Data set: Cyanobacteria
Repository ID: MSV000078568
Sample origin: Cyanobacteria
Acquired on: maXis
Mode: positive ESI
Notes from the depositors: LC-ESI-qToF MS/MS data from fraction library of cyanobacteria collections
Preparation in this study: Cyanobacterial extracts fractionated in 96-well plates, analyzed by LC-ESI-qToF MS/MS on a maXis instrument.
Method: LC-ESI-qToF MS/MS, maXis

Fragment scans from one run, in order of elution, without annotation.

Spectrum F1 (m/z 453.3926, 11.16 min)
# m/z, I(rel)
450.7235, 1.00
451.4253, 0.92
275.2435, 0.67
148.9983, 0.59
383.3467, 0.58
184.9785, 0.57
419.7748, 0.57
283.0797, 0.55
329.3271, 0.55
338.0084, 0.53
264.8864, 0.50
436.6788, 0.50
450.5460, 0.49
436.9843, 0.47

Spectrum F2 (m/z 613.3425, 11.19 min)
# m/z, I(rel)
611.3228, 1.00
355.1524, 0.85
281.1167, 0.77
300.1309, 0.75
136.1389, 0.73
267.0639, 0.71
356.1554, 0.64
610.3279, 0.64
609.5092, 0.61
227.0013, 0.57
223.1388, 0.57
299.1344, 0.53
479.5109, 0.50
135.0345, 0.47

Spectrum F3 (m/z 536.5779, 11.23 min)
# m/z, I(rel)
536.5771, 1.00
265.9638, 0.20
284.2942, 0.10
268.3004, 0.07
471.7965, 0.06
401.9437, 0.05
456.3093, 0.05
458.9307, 0.05
188.1291, 0.05
326.3461, 0.05
534.5560, 0.05
285.2941, 0.05
469.3333, 0.04
122.1106, 0.04

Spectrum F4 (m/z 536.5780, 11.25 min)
# m/z, I(rel)
536.5759, 1.00
284.2947, 0.08
265.9618, 0.07
285.2997, 0.04
492.5526, 0.04
534.5687, 0.04
534.5865, 0.03
534.3481, 0.03
469.3296, 0.03
226.9528, 0.03
534.8185, 0.03
534.4705, 0.03
533.3192, 0.02
534.4156, 0.02

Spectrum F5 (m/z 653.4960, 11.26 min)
# m/z, I(rel)
653.4929, 1.00
363.2316, 0.43
364.2316, 0.21
226.9483, 0.13
345.2225, 0.13
362.2228, 0.12
430.9149, 0.08
158.9619, 0.08
286.2310, 0.08
650.4668, 0.07
651.5054, 0.07
620.2559, 0.07
372.3698, 0.07
108.0739, 0.06

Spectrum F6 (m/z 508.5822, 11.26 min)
# m/z, I(rel)
508.5796, 1.00
469.3335, 0.13
437.2389, 0.13
506.5413, 0.11
490.4569, 0.09
505.3272, 0.09
421.2213, 0.08
491.4634, 0.08
492.4716, 0.07
167.1040, 0.06
263.2482, 0.06
412.9056, 0.06
471.8157, 0.06
506.5572, 0.06

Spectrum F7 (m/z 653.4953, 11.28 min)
# m/z, I(rel)
653.4957, 1.00
363.2338, 0.18
362.2260, 0.07
364.2384, 0.07
122.0977, 0.06
226.9512, 0.04
286.2268, 0.04
362.9266, 0.04
651.4797, 0.04
650.4534, 0.04
430.9129, 0.03
379.9160, 0.03
345.2194, 0.03
651.3433, 0.03

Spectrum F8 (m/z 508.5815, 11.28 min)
# m/z, I(rel)
508.5788, 1.00
469.3172, 0.14
262.2583, 0.11
506.5645, 0.09
506.5196, 0.08
490.4647, 0.08
491.4617, 0.08
133.0835, 0.07
223.9809, 0.07
217.1033, 0.07
243.1206, 0.07
441.2914, 0.07
505.3290, 0.06
492.4800, 0.06

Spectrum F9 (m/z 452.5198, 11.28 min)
# m/z, I(rel)
452.5174, 1.00
163.1146, 0.09
201.0707, 0.09
256.3054, 0.09
449.3800, 0.09
369.0095, 0.09
450.3522, 0.08
214.2448, 0.08
283.3182, 0.08
449.3040, 0.08
157.0986, 0.07
449.2719, 0.07
450.2664, 0.07
319.0019, 0.07

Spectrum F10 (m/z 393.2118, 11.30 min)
# m/z, I(rel)
393.2096, 1.00
226.9464, 0.10
391.1975, 0.06
104.0364, 0.05
390.2659, 0.05
120.9936, 0.05
268.1861, 0.05
115.0460, 0.05
197.1475, 0.04
376.3557, 0.03
251.2277, 0.03
306.1068, 0.03
389.1423, 0.03
158.9550, 0.03

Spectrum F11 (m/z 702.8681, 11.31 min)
# m/z, I(rel)
226.9495, 1.00
430.9143, 0.95
362.9247, 0.49
158.9646, 0.44
498.9068, 0.15
699.4623, 0.13
494.5595, 0.12
433.9258, 0.12
275.1668, 0.11
254.9544, 0.10
265.9647, 0.10
296.9350, 0.10
519.3386, 0.10
564.8237, 0.10

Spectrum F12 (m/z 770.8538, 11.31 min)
# m/z, I(rel)
226.9511, 1.00
362.9253, 0.44
634.8740, 0.42
430.9127, 0.33
566.8912, 0.30
498.9051, 0.23
770.8427, 0.19
635.8746, 0.14
768.3801, 0.14
158.9665, 0.14
217.1121, 0.13
413.6827, 0.13
265.9641, 0.13
764.0389, 0.13

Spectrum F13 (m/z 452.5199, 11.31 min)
# m/z, I(rel)
452.5180, 1.00
384.2111, 0.07
416.2572, 0.06
270.3088, 0.06
254.2857, 0.05
393.2440, 0.05
218.9194, 0.05
337.8566, 0.05
352.3193, 0.05
385.1284, 0.05
182.8919, 0.05
450.5017, 0.05
256.2686, 0.04
393.2125, 0.04

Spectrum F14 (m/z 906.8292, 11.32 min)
# m/z, I(rel)
226.9521, 1.00
903.5641, 0.38
904.5684, 0.30
494.5675, 0.28
770.8563, 0.22
362.9284, 0.20
702.8605, 0.20
634.8794, 0.20
158.9634, 0.14
566.8885, 0.13
430.9097, 0.12
498.9005, 0.12
343.2262, 0.09
192.1908, 0.09

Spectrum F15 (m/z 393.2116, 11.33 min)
# m/z, I(rel)
393.2079, 1.00
226.9521, 0.10
158.9621, 0.09
236.1605, 0.06
226.9931, 0.05
298.2976, 0.05
358.2309, 0.05
391.1957, 0.05
134.0217, 0.05
270.2855, 0.05
391.2528, 0.05
285.1363, 0.05
347.2564, 0.05
389.1573, 0.05

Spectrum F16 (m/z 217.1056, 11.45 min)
# m/z, I(rel)
215.2267, 1.00
215.1986, 0.91
104.0886, 0.36
90.1186, 0.33
172.1973, 0.33
149.0973, 0.26
150.8991, 0.26
162.2081, 0.25

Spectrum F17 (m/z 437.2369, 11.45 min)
# m/z, I(rel)
434.4971, 1.00
435.5056, 0.59
301.1114, 0.59
402.4403, 0.47
282.1493, 0.41
184.9747, 0.38
149.1022, 0.35
435.4421, 0.35
121.1593, 0.32
435.3970, 0.32
237.1060, 0.32
315.2663, 0.31
355.3393, 0.31
233.2247, 0.30

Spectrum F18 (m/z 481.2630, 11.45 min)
# m/z, I(rel)
441.5114, 1.00
479.4824, 0.45
442.5169, 0.38
438.6681, 0.36
293.3261, 0.31
136.0857, 0.29
462.7132, 0.29
415.2158, 0.29
206.1821, 0.28
479.5732, 0.28
149.0949, 0.27
229.0602, 0.27
159.0392, 0.26
305.1129, 0.26

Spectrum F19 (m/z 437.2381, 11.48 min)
# m/z, I(rel)
434.4999, 1.00
217.0287, 0.96
252.9973, 0.95
131.1337, 0.71
125.1577, 0.66
427.7043, 0.66
227.0581, 0.64
391.4337, 0.64
371.3589, 0.62
311.3333, 0.60
406.3997, 0.60
434.9643, 0.60
321.0185, 0.56
184.9793, 0.55

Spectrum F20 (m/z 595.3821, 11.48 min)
# m/z, I(rel)
525.5360, 1.00
592.7360, 0.64
492.7801, 0.36
152.0430, 0.33
457.0621, 0.33
275.3288, 0.32
558.8353, 0.29
324.0211, 0.28
363.0968, 0.28
267.3083, 0.27
585.8972, 0.27
522.5328, 0.25
593.5612, 0.25
375.3833, 0.24

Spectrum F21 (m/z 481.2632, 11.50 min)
# m/z, I(rel)
441.5099, 1.00
442.5149, 0.54
246.2247, 0.33
464.9043, 0.33
293.3195, 0.33
478.4923, 0.33
462.7306, 0.32
151.1732, 0.29
176.0405, 0.29
217.1759, 0.26
374.3620, 0.26
479.7039, 0.26
478.7023, 0.24
359.3096, 0.23

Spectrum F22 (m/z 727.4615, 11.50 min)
# m/z, I(rel)
685.7636, 1.00
725.8032, 0.52
468.0258, 0.45
315.3372, 0.44
723.8727, 0.42
273.3247, 0.40
379.4597, 0.40
307.1332, 0.39
693.8225, 0.38
227.0688, 0.37
344.2853, 0.37
207.1983, 0.36
159.0383, 0.35
558.6271, 0.35

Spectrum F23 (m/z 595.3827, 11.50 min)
# m/z, I(rel)
227.0580, 1.00
525.5370, 0.92
325.2162, 0.88
363.1037, 0.84
526.5498, 0.78
550.8564, 0.78
593.7684, 0.72
253.0013, 0.68
592.9239, 0.64
592.6998, 0.63
551.8701, 0.58
592.7524, 0.51
289.2762, 0.49
504.1280, 0.49

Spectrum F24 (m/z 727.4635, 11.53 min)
# m/z, I(rel)
685.7700, 1.00
686.7834, 0.57
159.0367, 0.48
725.9077, 0.47
321.0222, 0.38
252.9941, 0.37
455.5343, 0.35
167.1641, 0.30
725.3784, 0.30
235.2539, 0.28
653.8293, 0.27
724.8477, 0.27
357.3386, 0.26
641.6797, 0.26

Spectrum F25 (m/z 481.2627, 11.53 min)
# m/z, I(rel)
441.5074, 1.00
438.6723, 0.50
442.5031, 0.41
479.4792, 0.35
478.7106, 0.33
413.4458, 0.27
201.9817, 0.24
203.2058, 0.24
477.1656, 0.23
345.1352, 0.22
133.0513, 0.21
273.2259, 0.21
289.2727, 0.20
479.0286, 0.20

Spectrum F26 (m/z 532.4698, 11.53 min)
# m/z, I(rel)
227.0622, 1.00
159.0397, 0.30
529.5648, 0.29
431.1189, 0.23
516.7162, 0.21
497.5564, 0.21
530.7198, 0.21
489.5030, 0.20
133.1684, 0.19
228.1181, 0.19
532.4766, 0.19
165.0909, 0.18
497.0192, 0.18
528.2101, 0.18

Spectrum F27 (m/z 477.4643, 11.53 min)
# m/z, I(rel)
121.0520, 1.00
474.5752, 0.85
437.5306, 0.79
475.5015, 0.73
346.9498, 0.70
441.5095, 0.68
474.7074, 0.65
226.2308, 0.64
459.4979, 0.64
250.1951, 0.61
435.4386, 0.61
465.8360, 0.61
320.2949, 0.59
336.9225, 0.59

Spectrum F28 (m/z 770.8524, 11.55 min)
# m/z, I(rel)
227.0604, 1.00
363.1032, 0.85
635.1855, 0.35
499.1373, 0.25
703.1993, 0.25
431.1183, 0.23
159.0397, 0.20
549.0974, 0.19
750.1641, 0.18
108.1323, 0.17
527.0988, 0.17
567.1641, 0.17
189.1768, 0.17
266.0856, 0.17

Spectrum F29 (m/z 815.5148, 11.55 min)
# m/z, I(rel)
227.0598, 1.00
541.1813, 0.49
813.8819, 0.47
291.9979, 0.38
446.8320, 0.36
363.1035, 0.36
533.7560, 0.36
263.2946, 0.33
209.0591, 0.32
371.2866, 0.32
613.7307, 0.32
518.5867, 0.32
683.8105, 0.32
687.2723, 0.32

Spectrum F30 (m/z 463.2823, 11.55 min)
# m/z, I(rel)
227.0615, 1.00
393.3947, 0.69
208.0989, 0.31
351.0443, 0.30
159.0405, 0.30
225.2796, 0.29
325.0365, 0.28
293.3260, 0.26
303.2657, 0.26
431.4927, 0.25
227.2469, 0.25
375.4294, 0.25
460.5163, 0.24
310.6738, 0.23

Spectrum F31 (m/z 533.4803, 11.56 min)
# m/z, I(rel)
227.0596, 1.00
363.1099, 0.79
531.5987, 0.73
395.3986, 0.63
515.5854, 0.63
530.7917, 0.62
159.0376, 0.59
533.4843, 0.53
184.9782, 0.52
199.1511, 0.52
455.0032, 0.52
499.5075, 0.52
259.2755, 0.49
228.0670, 0.47

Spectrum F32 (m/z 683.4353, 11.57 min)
# m/z, I(rel)
613.6327, 1.00
614.6588, 0.77
681.7672, 0.76
321.0139, 0.74
580.1121, 0.73
679.7833, 0.67
227.0616, 0.55
424.4801, 0.52
489.5172, 0.49
312.0691, 0.48
477.1274, 0.48
470.1650, 0.47
499.1528, 0.47
267.1271, 0.45

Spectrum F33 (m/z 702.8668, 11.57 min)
# m/z, I(rel)
227.0605, 1.00
431.1217, 0.57
363.1004, 0.39
567.1656, 0.27
159.0399, 0.22
432.1255, 0.13
499.1483, 0.11
330.3816, 0.10
552.1957, 0.09
162.0006, 0.09
568.2962, 0.08
671.7528, 0.08
169.1678, 0.08
275.2968, 0.08

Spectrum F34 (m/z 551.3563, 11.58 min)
# m/z, I(rel)
481.4926, 1.00
211.2240, 0.44
548.8671, 0.36
237.2647, 0.32
508.7902, 0.32
341.1643, 0.31
503.5085, 0.31
225.2323, 0.30
393.4109, 0.30
492.7864, 0.30
171.1491, 0.29
140.1450, 0.28
122.1564, 0.27
548.8210, 0.27

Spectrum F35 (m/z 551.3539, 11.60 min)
# m/z, I(rel)
481.4906, 1.00
549.6124, 0.34
223.1956, 0.24
331.3354, 0.24
453.4414, 0.23
465.4630, 0.23
447.2229, 0.21
170.1707, 0.21
183.2089, 0.21
548.9848, 0.21
483.7670, 0.20
159.0365, 0.19
511.4886, 0.19
60.9558, 0.18

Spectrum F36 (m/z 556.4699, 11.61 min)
# m/z, I(rel)
553.8821, 1.00
554.8676, 0.83
469.4343, 0.70
508.7954, 0.64
524.0222, 0.64
483.5175, 0.63
554.9058, 0.62
516.7651, 0.60
279.2139, 0.57
510.0219, 0.56
421.0945, 0.54
149.0023, 0.51
349.3563, 0.51
283.1161, 0.49

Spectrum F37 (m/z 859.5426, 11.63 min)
# m/z, I(rel)
227.0045, 1.00
441.3975, 0.33
600.2646, 0.27
802.7368, 0.26
312.0144, 0.24
494.6863, 0.24
854.1328, 0.23
407.2011, 0.22
442.4268, 0.22
153.1820, 0.21
429.4274, 0.21
636.4282, 0.21
363.0115, 0.20
735.3215, 0.20

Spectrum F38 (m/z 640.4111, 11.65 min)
# m/z, I(rel)
569.4526, 1.00
266.0219, 0.63
637.5173, 0.58
283.0211, 0.51
570.4450, 0.51
312.3762, 0.45
298.9923, 0.43
305.0389, 0.42
159.0023, 0.41
130.0195, 0.40
246.1649, 0.40
261.2066, 0.40
398.2687, 0.39
595.1783, 0.39

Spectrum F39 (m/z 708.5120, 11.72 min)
# m/z, I(rel)
495.4054, 1.00
551.4827, 0.76
663.6406, 0.71
496.4102, 0.34
664.6473, 0.25
439.3239, 0.19
607.5550, 0.17
497.4155, 0.17
552.4884, 0.17
227.0157, 0.14
608.5659, 0.13
159.0080, 0.13
440.3358, 0.10
433.0349, 0.09

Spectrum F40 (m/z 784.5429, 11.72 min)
# m/z, I(rel)
122.1305, 1.00
227.0146, 0.14
781.7518, 0.10
363.0294, 0.09
123.1333, 0.09
685.6259, 0.07
431.0384, 0.07
516.0279, 0.07
141.0159, 0.06
489.4627, 0.06
636.0831, 0.06
108.1079, 0.06
266.0367, 0.05
125.1424, 0.05

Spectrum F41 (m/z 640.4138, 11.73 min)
# m/z, I(rel)
227.0199, 1.00
637.6929, 0.81
637.6532, 0.62
637.6738, 0.57
638.6483, 0.53
637.5182, 0.50
552.5291, 0.46
361.2629, 0.45
334.1137, 0.44
437.0896, 0.44
513.4466, 0.44
638.7970, 0.44
283.3431, 0.42
570.4734, 0.42

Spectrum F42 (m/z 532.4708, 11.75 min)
# m/z, I(rel)
227.0142, 1.00
529.4659, 0.50
529.9716, 0.38
159.0083, 0.31
530.6742, 0.26
148.0360, 0.18
530.4805, 0.17
130.0247, 0.17
155.1205, 0.17
480.4794, 0.17
463.9049, 0.16
325.1466, 0.16
449.3456, 0.16
170.0249, 0.15

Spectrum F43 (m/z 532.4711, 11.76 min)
# m/z, I(rel)
227.0550, 1.00
159.0367, 0.65
530.0495, 0.48
529.5511, 0.33
530.6297, 0.25
530.5515, 0.22
530.7693, 0.19
431.1122, 0.17
229.0595, 0.16
245.0754, 0.16
363.3250, 0.16
266.0905, 0.15
379.9875, 0.15
286.9395, 0.14

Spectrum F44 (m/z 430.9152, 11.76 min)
# m/z, I(rel)
227.0540, 1.00
159.0358, 0.21
295.0738, 0.10
228.0605, 0.08
415.4431, 0.06
151.1833, 0.06
165.1679, 0.06
297.2136, 0.06
429.3800, 0.06
363.0935, 0.05
428.4289, 0.05
227.2403, 0.05
266.0851, 0.05
285.2525, 0.05

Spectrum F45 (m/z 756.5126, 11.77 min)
# m/z, I(rel)
685.7430, 1.00
686.7477, 0.67
94.1082, 0.51
687.7536, 0.23
495.4928, 0.17
227.0515, 0.13
754.7753, 0.12
742.2354, 0.11
397.4402, 0.10
754.8603, 0.10
424.9713, 0.10
753.7667, 0.10
682.5114, 0.09
672.2425, 0.09

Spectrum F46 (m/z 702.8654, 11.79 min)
# m/z, I(rel)
495.5077, 1.00
431.1264, 0.76
227.0608, 0.58
663.7774, 0.56
551.5955, 0.35
439.4189, 0.31
499.1451, 0.23
567.1621, 0.22
159.0415, 0.21
363.1039, 0.19
295.0844, 0.17
607.6879, 0.16
432.1278, 0.14
266.0933, 0.12

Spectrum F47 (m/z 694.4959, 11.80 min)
# m/z, I(rel)
495.5078, 1.00
663.7775, 0.88
551.5977, 0.53
496.5091, 0.43
664.7803, 0.39
439.4160, 0.24
227.0631, 0.20
607.6815, 0.19
362.8663, 0.17
552.6115, 0.16
421.0912, 0.16
525.5469, 0.16
132.1720, 0.12
567.0377, 0.12

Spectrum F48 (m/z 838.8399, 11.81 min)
# m/z, I(rel)
173.1633, 1.00
227.0621, 0.38
174.1667, 0.13
431.1252, 0.13
703.2059, 0.12
771.8646, 0.12
567.1674, 0.10
363.0977, 0.09
176.2253, 0.08
635.1883, 0.08
508.0682, 0.07
159.0423, 0.07
704.2022, 0.07
771.2279, 0.06

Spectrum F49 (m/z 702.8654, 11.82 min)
# m/z, I(rel)
227.0609, 1.00
495.5094, 0.89
663.7767, 0.74
431.1230, 0.63
551.5985, 0.55
607.6852, 0.32
439.4175, 0.27
499.1445, 0.26
159.0396, 0.23
363.1046, 0.22
432.1353, 0.17
567.1630, 0.15
433.1208, 0.13
295.0815, 0.13

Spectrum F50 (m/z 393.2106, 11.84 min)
# m/z, I(rel)
159.0407, 1.00
227.0603, 0.61
91.0243, 0.50
391.4498, 0.48
385.1654, 0.40
163.1923, 0.39
223.1236, 0.36
314.2909, 0.32
258.0900, 0.31
391.3907, 0.27
257.0836, 0.25

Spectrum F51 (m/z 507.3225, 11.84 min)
# m/z, I(rel)
437.4474, 1.00
441.5103, 0.46
210.2198, 0.42
505.5770, 0.42
471.0149, 0.42
189.0883, 0.38
438.4499, 0.35
165.0975, 0.34
381.3718, 0.33
421.4126, 0.31
301.1092, 0.31
411.3789, 0.30
505.4800, 0.30
171.1503, 0.28

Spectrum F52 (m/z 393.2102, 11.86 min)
# m/z, I(rel)
227.0582, 1.00
362.4409, 0.88
391.3307, 0.68
257.0887, 0.65
307.3013, 0.65
159.0411, 0.60
313.3153, 0.56
340.3409, 0.56
185.9722, 0.54
390.4407, 0.49

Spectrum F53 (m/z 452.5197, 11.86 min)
# m/z, I(rel)
417.4862, 1.00
263.3248, 0.95
319.0107, 0.91
113.1130, 0.79
304.7591, 0.77
315.2988, 0.70
203.1648, 0.68
173.1617, 0.67
330.8049, 0.67
450.4027, 0.67
415.5117, 0.63
449.4780, 0.61

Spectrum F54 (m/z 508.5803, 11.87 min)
# m/z, I(rel)
441.5095, 1.00
494.7145, 0.43
437.4412, 0.38
506.7975, 0.37
79.0303, 0.33
505.7457, 0.33
377.3374, 0.31
506.2786, 0.30
334.3227, 0.28
435.4339, 0.27
467.1723, 0.26
469.5415, 0.26
245.2210, 0.26
273.2565, 0.26

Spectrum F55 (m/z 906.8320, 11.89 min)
# m/z, I(rel)
227.0000, 1.00
903.7686, 0.55
771.0176, 0.48
363.0080, 0.45
904.7677, 0.38
635.0176, 0.29
520.3629, 0.24
703.0196, 0.24
492.3606, 0.19
266.0235, 0.17
606.4097, 0.17
567.0104, 0.16
494.6816, 0.16
158.9974, 0.15

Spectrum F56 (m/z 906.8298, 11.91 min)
# m/z, I(rel)
226.9995, 1.00
903.7605, 0.64
904.7663, 0.46
363.0050, 0.35
499.0072, 0.35
635.0196, 0.35
771.0238, 0.27
402.0257, 0.19
431.0032, 0.18
549.3768, 0.17
295.0050, 0.16
704.0176, 0.15
283.0349, 0.15
522.3663, 0.14

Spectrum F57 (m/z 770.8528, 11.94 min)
# m/z, I(rel)
227.0536, 1.00
499.1250, 0.50
159.0350, 0.28
363.0904, 0.27
431.1030, 0.26
567.1409, 0.25
108.1296, 0.23
635.1621, 0.22
228.0555, 0.22
295.0715, 0.12
413.2129, 0.12
767.8237, 0.11
768.8856, 0.11
257.9448, 0.11

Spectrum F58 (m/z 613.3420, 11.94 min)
# m/z, I(rel)
227.0521, 1.00
610.9744, 0.67
609.6734, 0.64
611.6477, 0.64
564.7984, 0.60
611.7401, 0.58
203.0800, 0.51
475.1820, 0.48
611.5891, 0.48
295.3178, 0.47
495.7920, 0.47
399.4495, 0.46
151.1069, 0.45
321.0044, 0.45

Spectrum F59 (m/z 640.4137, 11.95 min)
# m/z, I(rel)
266.0769, 1.00
370.0672, 0.92
570.5753, 0.82
637.7910, 0.81
473.1187, 0.76
638.1788, 0.76
130.0460, 0.74
227.0622, 0.74
201.0504, 0.72
402.1156, 0.71
524.6256, 0.71
587.8079, 0.71
493.3659, 0.69
637.6266, 0.68

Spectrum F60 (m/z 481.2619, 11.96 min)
# m/z, I(rel)
441.5026, 1.00
478.7607, 0.52
478.9936, 0.38
479.4674, 0.38
478.4666, 0.37
464.7279, 0.36
479.5263, 0.36
132.1102, 0.33
479.3989, 0.32
286.1028, 0.30
479.7215, 0.30
314.3662, 0.29
328.1887, 0.27
145.0689, 0.26

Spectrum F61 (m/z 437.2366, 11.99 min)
# m/z, I(rel)
184.9734, 1.00
371.3387, 0.92
435.4366, 0.81
231.1761, 0.67
371.4116, 0.63
214.0354, 0.61
266.0885, 0.59
434.4443, 0.57
273.1786, 0.53
243.0475, 0.51
394.4000, 0.51
339.3187, 0.48
422.4086, 0.48
434.4888, 0.48

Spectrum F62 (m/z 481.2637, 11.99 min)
# m/z, I(rel)
441.5111, 1.00
344.7270, 0.38
239.2051, 0.37
449.2741, 0.36
276.7834, 0.34
193.8123, 0.32
241.1549, 0.31
217.0340, 0.30
338.3073, 0.30
443.8431, 0.28
171.1428, 0.27
349.3557, 0.27
141.0245, 0.26
165.1311, 0.26

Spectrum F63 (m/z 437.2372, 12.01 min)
# m/z, I(rel)
434.4963, 1.00
299.1841, 0.91
255.2481, 0.90
130.0528, 0.84
271.1524, 0.81
361.3637, 0.81
349.3554, 0.79
209.1361, 0.74
435.4288, 0.74
269.1956, 0.69
301.3210, 0.69
369.3506, 0.69
406.4141, 0.69
252.9950, 0.67

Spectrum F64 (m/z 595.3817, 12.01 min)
# m/z, I(rel)
227.0583, 1.00
525.5386, 0.79
593.5754, 0.45
509.5081, 0.40
363.1129, 0.40
547.5303, 0.34
325.2152, 0.33
305.1013, 0.30
531.6017, 0.29
91.0239, 0.29
390.0489, 0.29
227.2311, 0.28
321.0172, 0.28
134.0837, 0.27

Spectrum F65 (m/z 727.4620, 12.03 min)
# m/z, I(rel)
685.7620, 1.00
686.7678, 0.68
687.7681, 0.22
227.0568, 0.20
525.0682, 0.20
659.6819, 0.19
293.3447, 0.15
201.0535, 0.15
301.1321, 0.15
725.7991, 0.14
439.4829, 0.14
505.0681, 0.14
682.7665, 0.14
184.9798, 0.14

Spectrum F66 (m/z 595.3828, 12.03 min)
# m/z, I(rel)
295.0815, 1.00
525.5396, 0.79
494.7950, 0.52
555.7193, 0.52
159.0383, 0.51
431.1122, 0.50
550.8466, 0.50
174.1689, 0.41
176.2110, 0.41
227.0595, 0.41
593.6748, 0.39
593.7823, 0.39
269.0872, 0.37
185.1694, 0.35

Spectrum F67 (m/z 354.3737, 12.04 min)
# m/z, I(rel)
185.1369, 1.00
318.3094, 1.00
159.0383, 0.94
309.2420, 0.94
212.2274, 0.88
352.3553, 0.88
217.0190, 0.84
228.1648, 0.84
336.4054, 0.82
315.3181, 0.75
289.3589, 0.73

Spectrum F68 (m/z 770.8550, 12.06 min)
# m/z, I(rel)
227.0577, 1.00
431.1205, 0.33
499.1411, 0.27
363.1017, 0.24
159.0408, 0.22
567.1641, 0.20
703.1959, 0.10
266.0894, 0.10
770.8582, 0.09
515.4843, 0.08
315.3844, 0.08
367.4087, 0.07
343.7401, 0.07
767.8815, 0.07

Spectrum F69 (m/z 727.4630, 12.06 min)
# m/z, I(rel)
685.7614, 1.00
686.7601, 0.36
227.0545, 0.33
658.6771, 0.30
687.7623, 0.30
599.2059, 0.25
593.1010, 0.24
350.3636, 0.23
447.1027, 0.21
723.8480, 0.21
187.1195, 0.21
266.0971, 0.21
321.0735, 0.20
217.0314, 0.19

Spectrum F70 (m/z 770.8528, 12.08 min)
# m/z, I(rel)
227.0605, 1.00
159.0374, 0.49
499.1380, 0.42
431.1167, 0.39
363.0992, 0.23
635.1723, 0.21
108.1318, 0.21
567.1519, 0.18
703.1948, 0.16
768.8320, 0.14
636.1814, 0.12
373.1205, 0.11
548.1107, 0.11
746.0928, 0.11

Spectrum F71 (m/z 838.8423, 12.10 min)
# m/z, I(rel)
227.0592, 1.00
703.2003, 0.30
567.1614, 0.28
771.8535, 0.21
431.1217, 0.18
159.0392, 0.16
635.1900, 0.13
363.1012, 0.11
550.5421, 0.08
295.0811, 0.07
334.1679, 0.07
771.3052, 0.07
229.1104, 0.06
266.0936, 0.06

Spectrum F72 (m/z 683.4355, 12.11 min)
# m/z, I(rel)
227.0580, 1.00
680.8652, 0.58
448.1165, 0.53
613.6326, 0.48
365.1007, 0.45
301.1672, 0.39
163.1875, 0.38
253.0107, 0.38
301.2121, 0.38
371.3426, 0.35
477.4157, 0.35
640.8233, 0.35
295.0833, 0.34
188.1943, 0.34

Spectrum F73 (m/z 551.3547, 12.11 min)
# m/z, I(rel)
508.7909, 1.00
481.4856, 0.65
482.4938, 0.39
509.7970, 0.37
548.7613, 0.22
332.3254, 0.19
549.8295, 0.17
185.1670, 0.16
156.1490, 0.15
503.5464, 0.15
369.3849, 0.15
363.0723, 0.14
481.2642, 0.14
210.2141, 0.14

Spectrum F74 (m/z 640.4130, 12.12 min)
# m/z, I(rel)
122.1519, 1.00
638.8991, 0.71
569.5900, 0.70
199.1980, 0.66
638.8207, 0.66
554.5805, 0.61
363.0935, 0.60
227.0615, 0.58
408.9543, 0.57
570.5943, 0.57
229.2353, 0.52
299.3321, 0.51
283.1956, 0.50
172.1521, 0.49

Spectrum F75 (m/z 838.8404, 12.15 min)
# m/z, I(rel)
227.0219, 1.00
431.0493, 0.28
703.0811, 0.21
567.0635, 0.21
363.0382, 0.20
159.0137, 0.18
470.0787, 0.16
771.0943, 0.14
635.0723, 0.13
771.7108, 0.11
402.0755, 0.10
499.0558, 0.10
772.7449, 0.08
266.0633, 0.08

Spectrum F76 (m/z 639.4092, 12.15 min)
# m/z, I(rel)
227.0250, 1.00
569.4908, 0.82
402.0531, 0.49
266.0447, 0.45
637.5864, 0.35
607.0942, 0.34
553.4632, 0.33
438.0757, 0.32
577.8030, 0.32
255.2592, 0.31
329.2936, 0.30
357.3597, 0.29
621.5795, 0.29
437.2969, 0.29

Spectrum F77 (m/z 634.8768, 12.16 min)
# m/z, I(rel)
227.0205, 1.00
363.0391, 0.77
431.0443, 0.48
159.0133, 0.27
266.0397, 0.11
569.4861, 0.11
133.1293, 0.10
433.0434, 0.10
632.6565, 0.09
287.2391, 0.09
125.1452, 0.09
359.2550, 0.09
499.0604, 0.09
160.0174, 0.08

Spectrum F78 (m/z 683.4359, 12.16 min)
# m/z, I(rel)
227.0221, 1.00
546.6574, 0.71
431.0590, 0.62
439.3473, 0.43
213.0890, 0.41
465.3734, 0.39
438.2965, 0.38
681.6132, 0.36
337.3615, 0.34
488.4766, 0.33
149.1494, 0.32
261.1927, 0.32
521.7705, 0.32
243.2860, 0.31

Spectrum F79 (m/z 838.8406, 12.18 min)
# m/z, I(rel)
226.9677, 1.00
566.9296, 0.37
362.9517, 0.16
430.9430, 0.15
771.5440, 0.15
294.9661, 0.12
702.9260, 0.12
158.9774, 0.10
634.9307, 0.09
498.9377, 0.09
584.4331, 0.09
569.4269, 0.08
195.1512, 0.08
707.5635, 0.08

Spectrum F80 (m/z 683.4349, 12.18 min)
# m/z, I(rel)
546.5181, 1.00
158.9722, 0.67
495.3090, 0.67
613.3808, 0.66
615.3813, 0.53
184.1150, 0.51
395.1204, 0.47
680.2440, 0.47
250.8918, 0.46
629.6432, 0.46
293.2286, 0.45
441.3044, 0.45
494.6023, 0.45
566.9305, 0.45

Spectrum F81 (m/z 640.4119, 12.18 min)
# m/z, I(rel)
226.9687, 1.00
637.4427, 0.42
122.1059, 0.33
233.9921, 0.32
137.1389, 0.32
621.7422, 0.30
393.2552, 0.29
312.3438, 0.27
366.4242, 0.26
569.3463, 0.26
399.4565, 0.25
513.2823, 0.25
160.9823, 0.25
360.2819, 0.24

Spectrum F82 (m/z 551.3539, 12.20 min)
# m/z, I(rel)
508.5821, 1.00
481.2920, 0.43
509.5851, 0.32
265.9875, 0.18
225.0645, 0.13
455.3044, 0.12
228.2587, 0.12
311.3182, 0.11
282.3277, 0.11
158.9738, 0.10
182.8806, 0.10
507.3216, 0.10
329.2835, 0.10
549.1793, 0.10

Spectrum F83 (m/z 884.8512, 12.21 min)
# m/z, I(rel)
466.5663, 1.00
226.9649, 0.98
827.5965, 0.40
558.5298, 0.35
467.5629, 0.33
362.9476, 0.29
869.6327, 0.28
494.5927, 0.27
869.5945, 0.27
566.9232, 0.24
816.5663, 0.24
651.9026, 0.23
430.9281, 0.22
793.8892, 0.22

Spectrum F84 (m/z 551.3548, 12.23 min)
# m/z, I(rel)
508.6853, 1.00
509.6909, 0.44
549.7401, 0.18
548.7289, 0.14
464.6611, 0.10
156.1211, 0.09
481.3943, 0.09
482.3944, 0.09
510.6908, 0.09
170.1338, 0.08
252.2708, 0.08
492.6790, 0.08
548.5104, 0.08
549.4987, 0.08

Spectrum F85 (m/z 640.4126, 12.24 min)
# m/z, I(rel)
569.4760, 1.00
227.0139, 0.69
301.2491, 0.68
402.0473, 0.63
136.1493, 0.62
533.1605, 0.53
215.1506, 0.50
261.2027, 0.50
485.9179, 0.50
631.6406, 0.50
122.1324, 0.48
237.0506, 0.48
243.0055, 0.47
637.5687, 0.45

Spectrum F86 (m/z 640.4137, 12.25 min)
# m/z, I(rel)
227.0476, 1.00
122.1465, 0.89
475.0896, 0.77
619.6681, 0.72
569.5432, 0.69
140.1393, 0.65
588.8326, 0.62
141.1071, 0.59
637.6965, 0.59
195.2206, 0.58
267.0683, 0.58
637.5987, 0.58
218.1675, 0.57
294.3013, 0.57

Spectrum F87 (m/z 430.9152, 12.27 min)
# m/z, I(rel)
227.0145, 1.00
159.0089, 0.23
429.3604, 0.09
363.0338, 0.08
429.3929, 0.08
428.3567, 0.08
228.0156, 0.07
415.3967, 0.06
396.3638, 0.06
141.0602, 0.05
415.3661, 0.05
407.3207, 0.05
229.7823, 0.05
219.1926, 0.05

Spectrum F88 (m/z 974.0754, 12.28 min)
# m/z, I(rel)
466.6634, 1.00
227.0136, 0.38
363.0218, 0.28
467.6648, 0.23
159.0067, 0.12
839.0681, 0.12
468.6714, 0.11
431.0355, 0.10
703.0632, 0.08
295.0185, 0.06
466.9232, 0.05
266.0331, 0.05
499.0507, 0.05
907.0826, 0.04

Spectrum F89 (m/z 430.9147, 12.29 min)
# m/z, I(rel)
226.9862, 1.00
158.9884, 0.14
429.3846, 0.11
415.3224, 0.04
227.9912, 0.03
428.3636, 0.03
228.9904, 0.03
221.1640, 0.02
294.9819, 0.02
362.9845, 0.02
269.0390, 0.02
107.0561, 0.02
371.2826, 0.02

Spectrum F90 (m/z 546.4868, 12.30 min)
# m/z, I(rel)
544.6238, 1.00
515.8893, 0.42
481.3352, 0.40
123.1384, 0.38
273.1519, 0.36
261.1706, 0.36
216.9632, 0.33
296.3286, 0.32
514.8772, 0.32
298.9417, 0.32
123.1164, 0.31
439.8118, 0.31
544.5778, 0.31
544.4484, 0.30

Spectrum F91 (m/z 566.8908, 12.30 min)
# m/z, I(rel)
226.9851, 1.00
362.9819, 0.51
158.9867, 0.43
294.9844, 0.40
430.9785, 0.33
564.6919, 0.20
506.5647, 0.14
522.6453, 0.14
265.9962, 0.13
498.9735, 0.13
482.2778, 0.11
431.9836, 0.11
530.4025, 0.10
218.1492, 0.10
